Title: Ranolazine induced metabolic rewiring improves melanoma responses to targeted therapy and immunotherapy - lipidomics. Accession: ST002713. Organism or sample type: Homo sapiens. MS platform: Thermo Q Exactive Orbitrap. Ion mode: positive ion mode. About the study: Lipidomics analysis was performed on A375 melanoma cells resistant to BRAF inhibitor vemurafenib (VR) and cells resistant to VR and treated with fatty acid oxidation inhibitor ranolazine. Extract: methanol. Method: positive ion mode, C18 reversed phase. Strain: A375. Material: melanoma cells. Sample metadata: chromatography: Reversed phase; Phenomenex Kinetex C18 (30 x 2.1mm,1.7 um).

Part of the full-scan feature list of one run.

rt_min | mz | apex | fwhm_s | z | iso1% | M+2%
3.76 | 355.1756 | 5.3e4 | 66 | - | - | -
3.78 | 418.2593 | 1.9e5 | 103 | 1 | 29 | -
3.78 | 256.2637 | 1.8e5 | 94 | - | - | -
3.78 | 284.2951 | 1.1e5 | 65 | - | - | -
3.78 | 274.1652 | 1.0e5 | 68 | - | - | -
3.78 | 187.0968 | 7.5e4 | 66 | - | - | -
3.78 | 406.2441 | 7.0e4 | 64 | - | - | -
3.78 | 299.1857 | 6.4e4 | 65 | - | - | -
3.78 | 270.1704 | 6.3e4 | 64 | - | - | -
3.78 | 273.1335 | 6.3e4 | 64 | - | - | -
3.78 | 281.1387 | 6.2e4 | 66 | - | - | -
3.78 | 320.1709 | 6.2e4 | 63 | - | - | -
3.78 | 343.1756 | 6.0e4 | 66 | - | - | -
3.78 | 313.1439 | 5.3e4 | 65 | - | - | -
3.78 | 360.2383 | 5.3e4 | 64 | - | - | -
3.78 | 437.4359 | 4.5e4 | 59 | - | - | -
3.83 | 260.1496 | 8.4e4 | 66 | - | - | -
3.83 | 242.1390 | 6.4e4 | 66 | - | - | -
3.83 | 413.2174 | 3.8e4 | 61 | - | - | -
3.85 | 292.1757 | 8.6e4 | 68 | - | - | -
3.85 | 415.2327 | 4.8e4 | 63 | - | - | -
3.85 | 506.3335 | 4.1e4 | 55 | - | - | -
3.85 | 681.4841 | 3.9e4 | 53 | - | - | -
3.85 | 317.1602 | 3.4e4 | 5 | - | - | -
3.85 | 326.1968 | 3.2e4 | 10 | - | - | -
3.87 | 263.1644 | 4.5e4 | 56 | - | - | -
3.87 | 439.3790 | 3.6e4 | 10 | - | - | -
3.89 | 385.2226 | 6.3e4 | 64 | - | - | -
3.89 | 518.3334 | 5.1e4 | 63 | - | - | -
3.89 | 383.2069 | 5.0e4 | 65 | - | - | -
3.89 | 474.2699 | 4.3e4 | 59 | - | - | -
3.89 | 315.1442 | 4.3e4 | 60 | - | - | -
3.89 | 414.2342 | 3.9e4 | 17 | - | - | -
3.89 | 441.2483 | 3.6e4 | 42 | - | - | -
3.89 | 279.1958 | 3.6e4 | 25 | - | - | -
3.89 | 455.2637 | 3.4e4 | 9 | - | - | -
3.91 | 191.1068 | 2.2e5 | 102 | - | - | -
3.91 | 225.1125 | 9.1e4 | 66 | - | - | -
3.91 | 308.1860 | 4.9e4 | 61 | - | - | -
3.91 | 258.1340 | 4.8e4 | 63 | - | - | -
